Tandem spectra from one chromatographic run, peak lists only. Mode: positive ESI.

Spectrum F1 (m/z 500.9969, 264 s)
196.1096 (999), 394.7903 (999), 383.0509 (856), 275.9242 (803), 205.1983 (785), 454.3064 (714), 246.8188 (660), 316.8560 (624), 138.8994 (606), 123.1174 (571), 181.0878 (482), 405.8043 (428), 199.1481 (285), 355.2481 (285)

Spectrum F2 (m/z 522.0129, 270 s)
145.0481 (999), 245.9501 (960), 250.9191 (922), 112.9166 (826), 204.9501 (826), 247.9361 (807), 339.0146 (807), 381.2492 (788), 277.0591 (768), 309.0500 (768), 375.2457 (768), 475.1567 (768), 407.9920 (749), 95.0121 (711), 150.9679 (711), 395.4863 (711), 205.8772 (692), 152.9995 (672)

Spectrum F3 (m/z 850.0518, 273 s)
807.9981 (999), 809.0012 (355), 453.0601 (156), 320.9267 (130), 323.0110 (130), 515.9629 (130), 659.7902 (123), 267.9001 (120), 277.9843 (117), 446.8919 (117), 634.6971 (112), 735.0934 (110), 248.9182 (104), 358.9527 (104), 405.8966 (102), 583.9772 (102), 828.8756 (102), 292.3070 (99)

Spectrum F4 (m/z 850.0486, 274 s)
807.9993 (999), 809.0081 (488), 675.9596 (298), 359.9337 (287), 255.9539 (198), 317.9445 (186), 523.9957 (186), 563.9771 (186), 809.9836 (183), 604.9149 (179), 675.8937 (160), 373.0324 (157), 411.3883 (157), 471.9780 (157), 546.0039 (157), 391.8694 (153), 574.2306 (153), 618.7532 (153)

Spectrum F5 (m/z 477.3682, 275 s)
250.1789 (999), 249.2797 (180), 325.2074 (173), 206.0173 (170), 152.0018 (166), 389.1285 (166), 103.0680 (163), 242.9444 (163), 214.9186 (156), 243.2826 (153), 379.2508 (150), 174.0888 (143), 70.9267 (136), 214.0762 (133), 96.1349 (126), 251.1712 (126), 227.1259 (119), 392.1216 (119)

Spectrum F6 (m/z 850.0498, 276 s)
808.0031 (999), 809.0104 (335), 452.9413 (181), 563.9592 (165), 299.9719 (156), 501.0983 (131), 543.9409 (128), 250.1789 (120), 361.2792 (120), 796.8676 (120), 283.0410 (117), 322.2674 (117), 431.9416 (114), 329.9876 (112), 812.5459 (109), 245.9364 (100), 472.9384 (100), 590.0190 (100)

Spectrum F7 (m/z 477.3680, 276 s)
250.1765 (999), 251.1852 (158), 255.1584 (146), 160.9915 (116), 320.1984 (116), 185.0435 (104), 206.1573 (104), 83.0635 (99), 379.3360 (99), 440.1478 (97), 250.1286 (87), 475.3306 (85), 242.1415 (83), 249.9429 (83), 183.1074 (80), 284.1840 (80), 347.4103 (78), 260.1742 (76)

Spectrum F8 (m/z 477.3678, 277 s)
250.1774 (999), 251.1782 (738), 194.2382 (189), 189.0228 (173), 411.8888 (170), 122.0838 (151), 193.0583 (141), 49.0648 (138), 77.8952 (135), 202.0627 (135), 290.9066 (129), 475.2220 (129), 325.0529 (126), 225.1415 (116), 257.1428 (116), 323.2184 (116), 236.1491 (113), 340.1773 (113)

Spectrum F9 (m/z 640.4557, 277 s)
250.1795 (999), 413.2498 (290), 306.9753 (261), 251.1863 (251), 225.0549 (246), 350.8315 (232), 337.1410 (227), 126.0586 (208), 296.0824 (198), 414.2673 (179), 595.3098 (174), 370.9057 (164), 325.1534 (159), 353.8763 (154), 322.1029 (150), 557.0060 (145), 425.4699 (130), 189.0256 (72)

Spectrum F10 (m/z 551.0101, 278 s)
115.9618 (999), 84.9350 (524), 166.9436 (524), 378.0965 (466), 95.0125 (458), 133.9641 (450), 216.9599 (433), 169.9384 (416), 233.9034 (416), 333.1731 (408), 267.8479 (400), 385.8331 (383), 433.2229 (383), 111.9774 (366), 101.9536 (350), 179.9379 (350), 337.9492 (341), 131.9721 (333)

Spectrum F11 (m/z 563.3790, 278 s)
563.3757 (999), 560.7560 (108), 408.4626 (95), 313.6648 (87), 147.1145 (84), 503.6632 (79), 485.8980 (74), 551.3743 (74), 548.3455 (72), 510.4259 (71), 323.0574 (68), 457.6636 (66), 520.6114 (66), 226.8979 (63), 326.9036 (63), 356.8665 (63), 423.8130 (61), 250.1757 (60)

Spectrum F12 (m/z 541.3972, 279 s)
442.4866 (999), 284.8721 (756), 451.9379 (704), 95.0102 (679), 170.9882 (628), 397.8847 (615), 413.9555 (615), 451.5149 (615), 248.9181 (602), 362.9152 (602), 371.7418 (602), 133.0328 (589), 370.9670 (577), 386.4589 (577), 187.9462 (563), 117.0901 (551), 433.9370 (551), 525.9336 (538)

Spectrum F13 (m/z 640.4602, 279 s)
250.1799 (999), 413.2672 (527), 477.3112 (472), 251.1792 (401), 377.1760 (354), 266.1387 (346), 388.4529 (338), 421.4358 (330), 56.0875 (322), 412.8993 (322), 498.4864 (315), 476.8199 (307), 252.1945 (299), 336.8999 (299), 624.3201 (299), 372.8862 (291), 638.5031 (291), 422.8056 (275)

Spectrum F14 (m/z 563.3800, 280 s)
563.3741 (999), 273.1638 (28), 362.9555 (26), 184.9460 (25), 382.3344 (25), 239.0113 (24), 424.4453 (24), 329.1818 (24), 507.0726 (23), 120.9955 (22), 427.0643 (22), 156.9838 (22), 359.2429 (21), 529.1335 (21), 448.1127 (21), 350.1534 (21), 335.2034 (20), 304.1816 (20)

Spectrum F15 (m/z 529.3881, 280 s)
140.1445 (999), 123.1151 (958), 342.2555 (812), 482.3794 (680), 266.1535 (437), 350.8129 (381), 167.1195 (354), 156.1396 (347), 343.2675 (333), 483.4050 (319), 241.9990 (312), 305.0744 (305), 344.2703 (298), 513.1184 (298), 250.1773 (291), 293.0321 (284), 124.1138 (278), 342.3282 (278)

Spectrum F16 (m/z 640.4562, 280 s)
250.1803 (999), 240.2282 (411), 243.1149 (411), 536.4747 (411), 248.1055 (378), 404.0060 (378), 564.2916 (378), 463.8283 (369), 413.2762 (353), 319.1415 (344), 369.1752 (344), 301.1346 (327), 303.0927 (319), 142.9702 (302), 292.7937 (294), 341.0883 (285), 195.0879 (277), 526.9017 (277)

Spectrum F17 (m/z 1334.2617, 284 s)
413.2660 (999), 414.2711 (456), 687.5391 (336), 412.1436 (223), 415.2728 (202), 1063.5881 (197), 252.1788 (191), 662.8253 (191), 679.9825 (191), 342.8293 (186), 351.1523 (181), 417.9417 (176), 301.1465 (171), 355.8560 (160), 1003.6137 (160), 854.0467 (155), 276.0498 (145), 176.0242 (140)

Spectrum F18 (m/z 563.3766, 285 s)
563.3712 (999), 341.9822 (466), 561.3472 (385), 129.9882 (310), 232.0716 (304), 391.1250 (277), 390.8377 (257), 391.3416 (216), 442.8074 (216), 400.4774 (189), 159.9981 (182), 322.9251 (182), 537.2173 (142), 363.2452 (135), 537.7802 (135), 553.2969 (135), 306.0068 (128), 561.0013 (128)

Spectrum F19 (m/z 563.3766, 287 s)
561.3542 (999), 563.3727 (279), 376.8246 (214), 353.1206 (189), 546.0226 (184), 140.9689 (176), 354.2136 (176), 226.9490 (163), 288.1704 (159), 368.7740 (159), 407.0121 (150), 530.5907 (146), 322.0067 (141), 307.1918 (133), 412.8389 (116), 416.1209 (103), 409.7712 (99), 337.0938 (90)

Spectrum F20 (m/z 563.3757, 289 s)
561.3569 (999), 563.3763 (796), 208.0392 (439), 194.9742 (414), 233.1433 (414), 435.0355 (414), 521.7206 (406), 415.8735 (382), 416.4622 (357), 404.8549 (349), 323.1829 (341), 529.1203 (333), 250.8658 (325), 213.1136 (317), 445.7065 (317), 441.6526 (292), 493.4605 (284), 339.3779 (276)

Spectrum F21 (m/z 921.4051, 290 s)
789.9921 (999), 565.9605 (743), 677.9780 (596), 321.9303 (287), 453.9485 (208), 790.9929 (203), 678.9778 (192), 341.9341 (188), 566.9509 (179), 545.9569 (167), 454.9256 (152), 769.9847 (147), 175.9888 (141), 790.0845 (132), 675.9702 (127), 433.9400 (125), 319.9462 (116), 543.9611 (107)

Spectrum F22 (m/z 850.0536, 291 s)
808.0035 (999), 808.9932 (701), 675.9880 (464), 368.9804 (298), 227.9215 (275), 161.0345 (251), 561.9541 (237), 419.9093 (232), 258.9301 (218), 675.9789 (213), 266.9563 (208), 492.0510 (199), 481.9885 (194), 604.8612 (194), 611.9845 (189), 416.1412 (185), 659.6931 (185), 517.7819 (180)

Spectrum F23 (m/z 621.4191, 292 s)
621.4182 (999), 513.5245 (201), 415.2282 (160), 533.6023 (148), 319.0385 (145), 490.3792 (141), 366.8121 (138), 318.9142 (132), 379.9100 (132), 397.2262 (126), 223.0947 (119), 262.1330 (119), 454.7477 (113), 474.9099 (113), 470.2847 (110), 350.1982 (104), 195.0491 (101), 480.2118 (101)

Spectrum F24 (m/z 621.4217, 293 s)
621.4210 (999), 386.3417 (59), 194.0608 (57), 596.7582 (55), 458.7673 (52), 603.1785 (51), 508.2791 (50), 431.9068 (47), 618.9117 (47), 302.9819 (44), 419.8400 (44), 534.7109 (43), 545.3531 (43), 483.8823 (42), 301.1970 (41), 247.8674 (39), 614.1577 (39), 610.3608 (37)

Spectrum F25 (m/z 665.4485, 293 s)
665.4487 (999), 397.8730 (505), 579.7956 (494), 137.0572 (450), 529.8986 (450), 505.0760 (417), 604.1908 (417), 290.9034 (395), 480.8487 (384), 564.8831 (384), 328.9040 (373), 542.0720 (373), 663.3583 (373), 589.3184 (329), 233.0733 (220), 446.7910 (110), 302.2255 (55)

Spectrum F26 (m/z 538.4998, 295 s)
395.4876 (999), 130.1153 (842), 301.9400 (662), 525.9658 (662), 355.8973 (638), 371.0094 (638), 115.0692 (590), 499.7716 (590), 475.2265 (578), 411.9254 (530), 350.9584 (518), 129.8861 (505), 285.8741 (493), 295.1894 (493), 491.1022 (481), 451.4723 (470), 236.8930 (445), 175.9820 (433)

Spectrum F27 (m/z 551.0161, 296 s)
117.9603 (999), 385.9504 (527), 70.9904 (496), 380.9385 (409), 167.9387 (393), 95.0122 (385), 212.1121 (378), 411.2387 (346), 367.8799 (338), 330.9825 (330), 342.8955 (330), 395.4825 (322), 226.9518 (315), 342.8513 (299), 453.9541 (299), 115.9587 (283), 365.8583 (275), 195.8814 (268)

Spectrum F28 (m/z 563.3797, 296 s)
410.4279 (999), 234.9334 (865), 404.4861 (865), 136.9126 (826), 523.2304 (807), 231.9351 (749), 308.9312 (749), 378.8244 (749), 301.0137 (730), 325.9542 (711), 327.1483 (673), 367.1474 (673), 436.4933 (653), 358.4248 (634), 451.2231 (634), 385.8644 (615), 265.9425 (596), 279.1036 (596)

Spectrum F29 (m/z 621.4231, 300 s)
621.4160 (999), 619.4030 (313), 541.5810 (186), 322.1460 (157), 413.0937 (154), 385.0714 (145), 234.9366 (142), 507.8575 (142), 310.0974 (139), 294.9433 (136), 319.2234 (136), 275.0917 (133), 326.8858 (124), 498.4956 (124), 157.9905 (121), 187.0334 (121), 277.1090 (121), 523.3674 (121)

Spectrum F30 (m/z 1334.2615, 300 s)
413.2668 (999), 414.2810 (588), 414.2570 (470), 372.9441 (306), 128.0846 (300), 272.9174 (300), 778.7686 (300), 802.1747 (270), 681.4261 (264), 841.7548 (264), 426.3944 (253), 442.5396 (241), 431.2784 (235), 1122.9275 (235), 1151.7350 (229), 886.7037 (223), 786.1786 (217), 886.6149 (188)

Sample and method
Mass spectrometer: maXis
Study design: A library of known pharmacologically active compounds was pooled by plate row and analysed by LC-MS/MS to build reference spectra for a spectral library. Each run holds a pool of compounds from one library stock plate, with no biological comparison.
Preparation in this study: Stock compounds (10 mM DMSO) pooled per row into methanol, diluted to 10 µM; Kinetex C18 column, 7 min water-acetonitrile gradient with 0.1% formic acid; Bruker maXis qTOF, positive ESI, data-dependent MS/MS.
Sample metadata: extract: methanol; run type: standard; dose: 10 µM
Title: NIH Pharmacologically Active Library
